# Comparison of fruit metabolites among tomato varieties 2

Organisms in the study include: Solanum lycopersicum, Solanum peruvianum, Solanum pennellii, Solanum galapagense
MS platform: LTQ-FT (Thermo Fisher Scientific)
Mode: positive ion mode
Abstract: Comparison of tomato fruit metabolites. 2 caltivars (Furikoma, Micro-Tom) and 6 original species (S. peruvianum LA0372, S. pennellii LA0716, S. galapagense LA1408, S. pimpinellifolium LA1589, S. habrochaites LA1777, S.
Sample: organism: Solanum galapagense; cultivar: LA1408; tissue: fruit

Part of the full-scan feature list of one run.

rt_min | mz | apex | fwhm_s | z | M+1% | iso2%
37.85 | 266.233 | 3.7e4 | 24 | - | - | -
37.85 | 818.916 | 1.5e4 | 23 | - | - | -
37.85 | 379.044 | 7.3e3 | 15 | - | - | -
37.85 | 345.282 | 6.9e3 | 17 | - | - | -
37.85 | 380.042 | 5.8e3 | 8 | - | - | -
37.88 | 382.029 | 1.9e4 | 24 | - | - | -
37.88 | 1102.664 | 7.7e3 | 39 | - | - | -
37.88 | 327.272 | 6.9e3 | 15 | - | - | -
37.88 | 610.304 | 5.2e3 | 12 | - | - | -
37.91 | 235.179 | 6.2e4 | 27 | - | - | -
37.91 | 784.568 | 9.9e3 | 60 | - | - | -
37.94 | 811.402 | 1.1e4 | 17 | - | - | -
37.94 | 791.562 | 6.7e3 | 18 | - | - | -
37.96 | 309.998 | 2.3e4 | 17 | - | - | -
37.96 | 1141.661 | 1.2e4 | 52 | - | - | -
37.96 | 237.188 | 8.1e3 | 17 | - | - | -
37.99 | 1023.456 | 2.0e4 | 12 | 1 | 63 | -
38.02 | 415.216 | 3.1e4 | 10 | 1 | 38 | -
38.02 | 432.233 | 2.6e4 | 12 | 1 | 32 | -
38.02 | 649.386 | 2.3e4 | 10 | - | - | -
38.02 | 794.238 | 2.2e4 | 15 | - | - | -
38.02 | 502.281 | 2.0e4 | 8 | - | - | -
38.02 | 446.254 | 1.7e4 | 14 | - | - | -
38.02 | 299.149 | 1.6e4 | 8 | - | - | -
38.02 | 432.244 | 9.1e3 | 8 | - | - | -
38.05 | 415.207 | 5.2e4 | 12 | 1 | 25 | -
38.05 | 867.373 | 5.1e4 | 10 | 1 | 53 | -
38.05 | 1172.778 | 2.5e4 | 10 | 1 | 59 | -
38.05 | 460.270 | 1.6e4 | 10 | - | - | -
38.05 | 239.212 | 1.3e4 | 15 | - | - | -
38.05 | 1120.733 | 9.9e3 | 26 | - | - | -
38.05 | 792.223 | 9.5e3 | 15 | - | - | -
38.05 | 780.547 | 8.6e3 | 18 | - | - | -
38.05 | 376.050 | 8.1e3 | 43 | - | - | -
38.07 | 266.233 | 3.7e4 | 7 | - | - | -
38.07 | 453.168 | 1.7e4 | 14 | - | - | -
38.07 | 834.524 | 1.3e4 | 84 | - | - | -
38.07 | 540.604 | 1.2e4 | 17 | - | - | -
38.07 | 790.226 | 1.1e4 | 12 | - | - | -
38.07 | 1139.620 | 7.2e3 | 14 | - | - | -
38.10 | 810.383 | 1.6e4 | 20 | - | - | -
38.10 | 483.272 | 1.1e4 | 22 | - | - | -
38.13 | 810.398 | 2.7e4 | 33 | - | - | -
38.13 | 313.238 | 2.4e4 | 9 | - | - | -
38.13 | 295.227 | 1.9e4 | 11 | - | - | -
38.13 | 921.513 | 1.1e4 | 9 | - | - | -
38.13 | 380.042 | 7.3e3 | 33 | - | - | -
38.16 | 142.098 | 2.8e4 | 45 | - | - | -
38.16 | 810.453 | 8.4e3 | 12 | - | - | -
38.19 | 759.590 | 1.3e4 | 57 | - | - | -
38.19 | 818.414 | 1.3e4 | 48 | - | - | -
38.22 | 308.001 | 2.1e4 | 17 | - | - | -
38.22 | 540.621 | 8.2e3 | 21 | - | - | -
38.25 | 497.312 | 3.2e4 | 11 | - | - | -
38.25 | 532.350 | 2.8e4 | 11 | - | - | -
38.25 | 382.030 | 1.6e4 | 37 | - | - | -
38.25 | 760.560 | 8.7e3 | 35 | - | - | -
38.28 | 515.323 | 6.5e4 | 11 | 1 | 24 | -
38.28 | 515.314 | 1.3e4 | 11 | - | - | -
38.28 | 353.269 | 1.2e4 | 7 | - | - | -
38.31 | 381.036 | 2.1e4 | 23 | - | - | -
38.37 | 540.604 | 1.4e4 | 20 | - | - | -
38.40 | 816.577 | 1.2e4 | 32 | - | - | -
38.40 | 610.213 | 9.6e3 | 16 | - | - | -
38.43 | 142.098 | 2.2e4 | 15 | - | - | -
38.43 | 477.395 | 1.3e4 | 9 | - | - | -
38.46 | 377.043 | 7.6e4 | 11 | - | - | -
38.46 | 378.041 | 4.2e4 | 7 | - | - | -
38.46 | 934.649 | 8.8e3 | 28 | - | - | -
38.46 | 1118.688 | 8.4e3 | 44 | - | - | -
38.46 | 143.118 | 8.4e3 | 13 | - | - | -
38.46 | 376.023 | 5.1e3 | 18 | - | - | -
38.49 | 810.936 | 1.1e4 | 44 | - | - | -
38.49 | 810.954 | 5.4e3 | 27 | - | - | -
38.52 | 779.527 | 7.7e3 | 13 | - | - | -
38.52 | 784.556 | 6.2e3 | 26 | - | - | -
38.55 | 308.001 | 2.0e4 | 24 | - | - | -
38.55 | 540.621 | 9.7e3 | 18 | - | - | -
38.55 | 593.515 | 7.5e3 | 14 | - | - | -
38.55 | 378.020 | 6.1e3 | 25 | - | - | -
38.55 | 811.385 | 5.2e3 | 11 | - | - | -
38.58 | 541.273 | 7.9e3 | 32 | - | - | -
38.58 | 235.197 | 3.7e3 | 10 | - | - | -
38.61 | 1125.686 | 1.7e4 | 251 | - | - | -
38.61 | 673.482 | 1.2e4 | 64 | - | - | -
38.61 | 1124.645 | 9.3e3 | 47 | - | - | -
38.64 | 810.398 | 3.2e4 | 42 | 1 | 42 | -
38.64 | 309.998 | 1.9e4 | 21 | - | - | -
38.69 | 609.310 | 6.8e3 | 16 | - | - | -
38.72 | 810.382 | 1.5e4 | 80 | - | - | -
38.72 | 524.380 | 9.3e3 | 12 | - | - | -
38.72 | 1139.693 | 5.1e3 | 26 | - | - | -
38.74 | 266.233 | 3.0e4 | 33 | - | - | -
38.74 | 539.624 | 8.8e3 | 12 | - | - | -
38.77 | 377.042 | 7.8e4 | 20 | - | - | -
38.77 | 381.036 | 2.6e4 | 23 | - | - | -
38.77 | 540.604 | 1.7e4 | 31 | - | - | -
38.82 | 142.098 | 2.3e4 | 12 | - | - | -
38.82 | 1128.619 | 2.1e4 | 7 | - | - | -
38.82 | 524.364 | 1.9e4 | 32 | - | - | -
38.82 | 780.547 | 1.2e4 | 74 | - | - | -
38.82 | 520.311 | 7.1e3 | 10 | - | - | -
38.84 | 469.348 | 1.0e4 | 107 | - | - | -
38.84 | 760.561 | 9.0e3 | 27 | - | - | -
38.87 | 540.956 | 9.6e3 | 44 | - | - | -
38.89 | 525.375 | 2.5e4 | 34 | - | - | -
38.92 | 266.233 | 3.1e4 | 16 | - | - | -
38.92 | 778.522 | 1.4e4 | 87 | - | - | -
38.92 | 761.580 | 1.3e4 | 64 | - | - | -
38.92 | 1118.686 | 8.6e3 | 25 | - | - | -
38.97 | 236.184 | 7.8e4 | 22 | - | - | -
38.97 | 541.615 | 1.2e4 | 9 | - | - | -
39.00 | 308.001 | 2.0e4 | 24 | - | - | -
39.03 | 380.042 | 9.0e3 | 40 | - | - | -
39.03 | 1124.643 | 6.7e3 | 10 | - | - | -
39.05 | 810.883 | 1.1e4 | 23 | - | - | -
39.08 | 779.544 | 4.7e4 | 164 | - | - | -
39.08 | 311.220 | 2.0e4 | 10 | - | - | -
39.08 | 784.605 | 7.1e3 | 29 | - | - | -
39.11 | 142.098 | 2.0e4 | 12 | - | - | -
39.11 | 470.358 | 1.7e4 | 38 | - | - | -
39.11 | 610.305 | 6.4e3 | 22 | - | - | -
39.14 | 273.076 | 1.7e4 | 55 | - | - | -
39.14 | 376.023 | 6.0e3 | 24 | - | - | -
39.17 | 266.233 | 3.1e4 | 35 | - | - | -
39.17 | 309.998 | 2.0e4 | 32 | - | - | -
39.20 | 381.036 | 3.1e4 | 18 | - | - | -
39.20 | 758.508 | 6.8e3 | 30 | - | - | -
39.20 | 378.020 | 5.7e3 | 17 | - | - | -
39.23 | 469.355 | 4.9e4 | 285 | - | - | -
39.23 | 450.286 | 2.7e4 | 16 | - | - | -
39.23 | 309.206 | 1.6e4 | 7 | - | - | -
39.25 | 759.557 | 3.0e4 | 71 | - | - | -
39.25 | 249.206 | 2.6e4 | 9 | - | - | -
39.25 | 433.254 | 2.5e4 | 16 | - | - | -
39.25 | 143.118 | 1.1e4 | 58 | - | - | -
39.25 | 779.526 | 9.3e3 | 41 | - | - | -
39.25 | 1101.660 | 9.1e3 | 124 | - | - | -
39.28 | 382.030 | 2.0e4 | 89 | - | - | -
39.28 | 818.414 | 1.5e4 | 35 | - | - | -
39.28 | 812.545 | 8.1e3 | 29 | - | - | -
39.28 | 345.282 | 7.5e3 | 22 | - | - | -
39.31 | 1041.534 | 1.6e4 | 14 | - | - | -
39.31 | 380.037 | 1.4e4 | 42 | - | - | -
39.31 | 812.422 | 1.1e4 | 63 | - | - | -
39.31 | 834.525 | 8.8e3 | 38 | - | - | -
39.34 | 758.587 | 3.0e4 | 444 | - | - | -
39.34 | 1123.640 | 1.2e4 | 38 | - | - | -
39.34 | 772.569 | 7.4e3 | 11 | - | - | -
39.37 | 758.553 | 5.7e4 | 300 | - | - | -
39.40 | 249.206 | 2.9e4 | 16 | - | - | -
39.40 | 309.998 | 2.1e4 | 12 | - | - | -
39.43 | 756.571 | 1.1e4 | 40 | - | - | -
39.43 | 253.086 | 1.0e4 | 44 | - | - | -
39.43 | 1253.535 | 1.0e4 | 21 | - | - | -
39.43 | 236.177 | 7.4e3 | 10 | - | - | -
39.52 | 810.436 | 1.4e4 | 156 | - | - | -
39.52 | 239.212 | 1.2e4 | 22 | - | - | -
39.52 | 376.050 | 5.2e3 | 18 | - | - | -
39.55 | 818.916 | 1.3e4 | 17 | - | - | -
39.57 | 381.036 | 2.7e4 | 10 | - | - | -
39.57 | 541.617 | 1.1e4 | 15 | - | - | -
39.57 | 541.273 | 8.5e3 | 53 | - | - | -
39.57 | 609.240 | 7.0e3 | 22 | - | - | -
39.57 | 271.188 | 7.0e3 | 11 | - | - | -
39.57 | 610.307 | 5.1e3 | 21 | - | - | -
39.60 | 540.604 | 1.5e4 | 25 | - | - | -
39.62 | 249.206 | 3.1e4 | 12 | - | - | -
39.62 | 346.090 | 2.8e4 | 9 | - | - | -
39.62 | 142.098 | 2.1e4 | 45 | - | - | -
39.62 | 327.272 | 1.2e4 | 32 | - | - | -
39.62 | 541.272 | 8.5e3 | 12 | - | - | -
39.65 | 277.217 | 4.6e4 | 8 | - | - | -
39.65 | 1128.616 | 2.9e4 | 11 | 1 | 56 | -
39.65 | 773.591 | 2.3e4 | 257 | - | - | -
39.65 | 760.561 | 1.1e4 | 36 | - | - | -
39.67 | 434.262 | 1.5e4 | 9 | - | - | -
39.67 | 1041.536 | 9.5e3 | 7 | - | - | -
39.69 | 520.362 | 6.1e3 | 9 | - | - | -
39.72 | 450.286 | 1.6e4 | 14 | - | - | -
39.72 | 540.622 | 1.1e4 | 60 | - | - | -
39.75 | 522.284 | 1.3e4 | 15 | - | - | -
39.75 | 918.624 | 1.1e4 | 37 | - | - | -
39.77 | 308.001 | 2.2e4 | 51 | - | - | -
39.77 | 610.296 | 1.4e4 | 28 | - | - | -
39.77 | 810.936 | 1.2e4 | 70 | - | - | -
39.77 | 759.604 | 6.8e3 | 107 | - | - | -
39.80 | 758.553 | 5.7e4 | 139 | - | - | -
39.80 | 540.955 | 1.1e4 | 11 | - | - | -
39.80 | 253.086 | 9.6e3 | 11 | - | - | -
39.80 | 1253.535 | 9.3e3 | 10 | - | - | -
39.85 | 381.036 | 2.6e4 | 25 | - | - | -
39.85 | 1141.662 | 1.3e4 | 100 | - | - | -
39.85 | 780.546 | 1.1e4 | 44 | - | - | -
39.85 | 609.241 | 8.3e3 | 22 | - | - | -
39.88 | 1101.659 | 7.5e3 | 17 | - | - | -
39.88 | 1119.688 | 5.7e3 | 17 | - | - | -
39.90 | 266.233 | 3.2e4 | 116 | - | - | -
39.93 | 454.287 | 7.7e4 | 11 | 1 | 21 | -
39.93 | 143.118 | 1.1e4 | 9 | - | - | -
39.96 | 609.311 | 6.5e3 | 16 | - | - | -
40.01 | 236.184 | 7.0e4 | 9 | - | - | -
40.01 | 764.510 | 2.3e4 | 8 | - | - | -
40.01 | 919.499 | 1.4e4 | 8 | - | - | -
40.01 | 810.379 | 1.3e4 | 13 | - | - | -
40.01 | 541.616 | 1.3e4 | 47 | - | - | -
40.03 | 293.212 | 2.3e4 | 10 | - | - | -
40.03 | 541.275 | 7.5e3 | 11 | - | - | -
40.06 | 311.225 | 1.5e4 | 6 | - | - | -
40.09 | 811.402 | 9.6e3 | 8 | - | - | -
40.11 | 784.554 | 6.3e3 | 27 | - | - | -
40.14 | 249.206 | 2.7e4 | 28 | - | - | -
40.17 | 236.184 | 8.1e4 | 14 | - | - | -
40.17 | 810.384 | 1.3e4 | 12 | - | - | -
40.20 | 142.098 | 1.9e4 | 33 | - | - | -
40.20 | 756.573 | 1.5e4 | 33 | - | - | -
40.20 | 761.582 | 1.1e4 | 32 | - | - | -
40.23 | 236.184 | 7.6e4 | 14 | - | - | -
40.23 | 273.076 | 1.5e4 | 26 | - | - | -
40.23 | 470.358 | 1.5e4 | 55 | - | - | -
40.23 | 551.853 | 7.5e3 | 7 | - | - | -
40.26 | 812.421 | 9.1e3 | 21 | - | - | -
40.26 | 784.604 | 6.8e3 | 11 | - | - | -
40.29 | 540.604 | 1.6e4 | 37 | - | - | -
40.29 | 612.209 | 6.0e3 | 16 | - | - | -
40.32 | 469.348 | 9.2e3 | 32 | - | - | -
40.35 | 480.309 | 4.0e4 | 12 | - | - | -
40.35 | 308.001 | 2.4e4 | 35 | - | - | -
40.35 | 818.916 | 1.3e4 | 71 | - | - | -
40.35 | 1366.845 | 7.2e3 | 13 | - | - | -
40.38 | 759.557 | 3.2e4 | 75 | - | - | -
40.38 | 249.206 | 2.8e4 | 80 | - | - | -
40.38 | 759.590 | 1.6e4 | 102 | - | - | -
40.38 | 726.361 | 1.1e4 | 27 | - | - | -
40.38 | 253.086 | 9.4e3 | 41 | - | - | -
40.38 | 674.486 | 8.1e3 | 18 | - | - | -
40.41 | 814.562 | 1.2e4 | 80 | - | - | -
40.41 | 461.399 | 1.0e4 | 35 | - | - | -
40.41 | 758.508 | 7.9e3 | 9 | - | - | -
40.41 | 540.956 | 5.9e3 | 18 | - | - | -
40.44 | 541.282 | 3.8e4 | 137 | - | - | -
40.44 | 338.342 | 2.6e4 | 29 | - | - | -
40.44 | 755.570 | 2.3e4 | 142 | - | - | -
40.44 | 810.382 | 1.6e4 | 25 | - | - | -
40.44 | 593.515 | 1.3e4 | 80 | - | - | -
40.44 | 540.603 | 1.3e4 | 13 | - | - | -
40.44 | 1102.663 | 8.1e3 | 20 | - | - | -
40.47 | 740.525 | 1.9e4 | 51 | - | - | -
40.47 | 1120.732 | 1.3e4 | 44 | - | - | -
40.47 | 1253.535 | 1.1e4 | 50 | - | - | -
40.47 | 935.653 | 8.5e3 | 11 | - | - | -
40.50 | 382.030 | 1.6e4 | 29 | - | - | -
40.50 | 760.561 | 9.0e3 | 78 | - | - | -
40.50 | 756.557 | 7.9e3 | 36 | - | - | -
40.53 | 224.186 | 1.0e4 | 43 | - | - | -
40.53 | 461.401 | 6.7e3 | 14 | - | - | -
40.56 | 917.622 | 2.0e4 | 127 | 1 | 56 | -
40.56 | 309.998 | 1.8e4 | 30 | - | - | -
40.56 | 834.524 | 1.3e4 | 69 | - | - | -
40.56 | 104.166 | 8.8e3 | 13 | - | - | -
40.56 | 1101.661 | 8.7e3 | 44 | - | - | -
40.56 | 540.621 | 8.2e3 | 51 | - | - | -
40.59 | 610.296 | 1.2e4 | 69 | - | - | -
40.62 | 1119.689 | 6.6e3 | 12 | - | - | -
40.65 | 376.023 | 6.2e3 | 18 | - | - | -
40.65 | 271.188 | 5.5e3 | 9 | - | - | -
40.68 | 236.185 | 7.0e4 | 9 | - | - | -
40.68 | 541.282 | 3.1e4 | 28 | - | - | -
40.68 | 540.604 | 1.5e4 | 9 | - | - | -
40.68 | 810.884 | 1.3e4 | 46 | - | - | -
40.71 | 309.998 | 2.0e4 | 14 | - | - | -
40.71 | 142.098 | 1.7e4 | 18 | - | - | -
40.71 | 382.030 | 1.2e4 | 11 | - | - | -
40.71 | 143.118 | 6.3e3 | 7 | - | - | -
40.71 | 609.241 | 5.8e3 | 44 | - | - | -
40.74 | 811.441 | 7.6e3 | 17 | - | - | -
40.74 | 697.482 | 5.6e3 | 14 | - | - | -
40.74 | 376.050 | 4.7e3 | 14 | - | - | -
40.77 | 308.001 | 2.1e4 | 19 | - | - | -
40.77 | 811.402 | 9.8e3 | 12 | - | - | -
40.80 | 381.036 | 2.3e4 | 12 | - | - | -
40.80 | 541.274 | 1.2e4 | 10 | - | - | -
40.80 | 541.616 | 1.2e4 | 34 | - | - | -
40.83 | 934.649 | 1.5e4 | 71 | - | - | -
40.83 | 1118.687 | 7.7e3 | 39 | - | - | -
40.83 | 377.046 | 7.4e3 | 45 | - | - | -
40.88 | 818.415 | 1.4e4 | 100 | - | - | -
40.91 | 517.338 | 4.0e4 | 12 | 1 | 26 | -
40.91 | 499.327 | 1.7e4 | 7 | - | - | -
40.91 | 534.365 | 1.7e4 | 9 | - | - | -
40.91 | 142.097 | 1.5e4 | 14 | - | - | -
40.91 | 1495.765 | 1.1e4 | 25 | - | - | -
40.94 | 309.998 | 2.0e4 | 12 | - | - | -
40.94 | 382.030 | 1.9e4 | 19 | - | - | -
40.94 | 378.020 | 8.1e3 | 26 | - | - | -
40.97 | 759.557 | 2.9e4 | 127 | - | - | -
40.97 | 369.264 | 1.3e4 | 11 | - | - | -
40.97 | 271.188 | 9.9e3 | 16 | - | - | -
40.97 | 726.361 | 7.5e3 | 9 | - | - | -
40.97 | 1123.620 | 7.2e3 | 16 | - | - | -
40.97 | 612.210 | 7.2e3 | 16 | - | - | -
41.00 | 381.036 | 2.1e4 | 7 | - | - | -
41.00 | 235.185 | 6.4e3 | 26 | - | - | -
41.03 | 309.998 | 1.8e4 | 17 | - | - | -
41.03 | 545.945 | 1.0e4 | 14 | - | - | -
41.03 | 143.118 | 6.4e3 | 11 | - | - | -
41.06 | 311.222 | 7.2e4 | 7 | 1 | 35 | -
41.06 | 833.521 | 2.4e4 | 159 | - | - | -
41.09 | 339.346 | 1.6e4 | 26 | - | - | -
41.09 | 380.041 | 1.1e4 | 30 | - | - | -
41.12 | 919.498 | 7.9e4 | 12 | 1 | 60 | -
41.12 | 328.248 | 5.3e4 | 11 | - | - | -
41.12 | 784.554 | 1.0e4 | 19 | - | - | -
41.12 | 224.186 | 1.0e4 | 20 | - | - | -
41.12 | 540.956 | 8.6e3 | 28 | - | - | -
41.12 | 1124.718 | 3.9e3 | 14 | - | - | -
41.15 | 328.249 | 4.4e4 | 11 | - | - | -
41.15 | 919.473 | 1.2e4 | 12 | - | - | -
41.15 | 239.212 | 1.1e4 | 25 | - | - | -
41.18 | 759.603 | 5.6e3 | 25 | - | - | -
41.21 | 480.310 | 3.3e4 | 14 | - | - | -
41.21 | 810.397 | 2.3e4 | 25 | - | - | -
41.21 | 382.030 | 1.6e4 | 10 | - | - | -
41.21 | 1101.663 | 1.1e4 | 11 | - | - | -
41.21 | 778.522 | 6.5e3 | 16 | - | - | -
41.24 | 142.098 | 1.3e4 | 12 | - | - | -
41.24 | 609.311 | 6.7e3 | 20 | - | - | -
41.26 | 235.175 | 9.4e3 | 17 | - | - | -
41.26 | 143.118 | 7.8e3 | 12 | - | - | -
41.32 | 338.342 | 5.9e4 | 43 | - | - | -
41.32 | 772.588 | 4.2e4 | 312 | - | - | -
41.32 | 293.211 | 2.3e4 | 10 | - | - | -
41.37 | 381.036 | 2.9e4 | 22 | - | - | -
41.40 | 811.607 | 2.5e4 | 137 | - | - | -
41.40 | 308.001 | 2.2e4 | 60 | - | - | -
41.40 | 1120.735 | 1.2e4 | 20 | - | - | -
41.40 | 327.272 | 1.2e4 | 27 | - | - | -
41.40 | 1119.691 | 4.6e3 | 15 | - | - | -
41.43 | 236.184 | 6.4e4 | 10 | - | - | -
41.43 | 379.030 | 7.3e3 | 16 | - | - | -
41.45 | 142.097 | 1.3e4 | 18 | - | - | -
41.45 | 1102.656 | 7.3e3 | 21 | - | - | -
41.45 | 810.582 | 7.0e3 | 22 | - | - | -
41.48 | 811.401 | 1.3e4 | 11 | - | - | -
41.48 | 609.241 | 1.1e4 | 28 | - | - | -
41.48 | 380.042 | 8.6e3 | 32 | - | - | -
41.51 | 338.342 | 5.9e4 | 20 | 1 | 26 | -
41.51 | 381.036 | 2.3e4 | 17 | - | - | -
41.51 | 540.604 | 1.8e4 | 57 | 3 | 85 | -
41.51 | 376.050 | 5.8e3 | 44 | - | - | -
41.54 | 1101.661 | 1.3e4 | 34 | - | - | -
41.54 | 812.423 | 8.9e3 | 26 | - | - | -
41.54 | 611.276 | 7.8e3 | 10 | - | - | -
41.54 | 758.507 | 6.9e3 | 19 | - | - | -
41.59 | 541.282 | 3.9e4 | 52 | - | - | -
41.59 | 541.617 | 1.2e4 | 49 | - | - | -
41.59 | 198.185 | 1.1e4 | 27 | - | - | -
41.59 | 697.483 | 9.0e3 | 10 | - | - | -
41.59 | 271.188 | 7.2e3 | 12 | - | - | -
41.62 | 1132.742 | 7.3e3 | 19 | - | - | -
41.65 | 540.622 | 8.9e3 | 34 | - | - | -
41.65 | 469.347 | 8.8e3 | 44 | - | - | -
41.65 | 1120.735 | 8.1e3 | 15 | - | - | -
41.65 | 610.305 | 6.5e3 | 20 | - | - | -
41.71 | 273.076 | 1.5e4 | 66 | - | - | -
41.71 | 1103.707 | 1.3e4 | 43 | - | - | -
41.71 | 143.118 | 7.9e3 | 34 | - | - | -
41.76 | 253.086 | 6.8e3 | 17 | - | - | -
41.76 | 1140.617 | 5.4e3 | 10 | - | - | -
41.79 | 1123.644 | 1.2e4 | 43 | - | - | -
41.79 | 811.585 | 7.1e3 | 12 | - | - | -
41.79 | 610.214 | 6.9e3 | 14 | - | - | -
41.79 | 772.567 | 6.7e3 | 50 | - | - | -
41.82 | 338.342 | 5.1e4 | 35 | - | - | -
41.82 | 1102.702 | 3.9e4 | 1142 | - | - | -
41.82 | 810.383 | 1.4e4 | 27 | 2 | 122 | -
41.82 | 541.276 | 1.1e4 | 20 | - | - | -
41.82 | 784.618 | 6.4e3 | 12 | - | - | -
41.85 | 673.482 | 1.7e4 | 193 | - | - | -
41.85 | 376.023 | 6.6e3 | 8 | - | - | -
41.88 | 469.348 | 8.8e3 | 38 | - | - | -
41.88 | 810.451 | 6.4e3 | 45 | - | - | -
41.93 | 249.206 | 2.6e4 | 38 | - | - | -
41.93 | 610.296 | 1.5e4 | 10 | - | - | -
41.93 | 142.098 | 1.1e4 | 26 | - | - | -
41.93 | 810.937 | 1.0e4 | 56 | - | - | -
41.93 | 235.175 | 7.9e3 | 37 | - | - | -
41.96 | 377.043 | 7.9e4 | 8 | - | - | -
41.96 | 279.232 | 6.8e4 | 12 | 1 | 16 | -
41.96 | 381.036 | 2.5e4 | 21 | - | - | -
41.96 | 309.998 | 2.4e4 | 19 | - | - | -
41.96 | 557.448 | 1.8e4 | 10 | - | - | -
41.96 | 327.272 | 1.0e4 | 43 | - | - | -
41.96 | 759.605 | 4.7e3 | 14 | - | - | -
41.99 | 1495.771 | 1.4e4 | 8 | - | - | -
41.99 | 1253.537 | 1.3e4 | 9 | - | - | -
41.99 | 1124.647 | 9.2e3 | 22 | - | - | -
41.99 | 557.466 | 7.6e3 | 8 | - | - | -
42.01 | 540.939 | 1.0e4 | 31 | - | - | -
42.07 | 811.402 | 9.8e3 | 24 | - | - | -
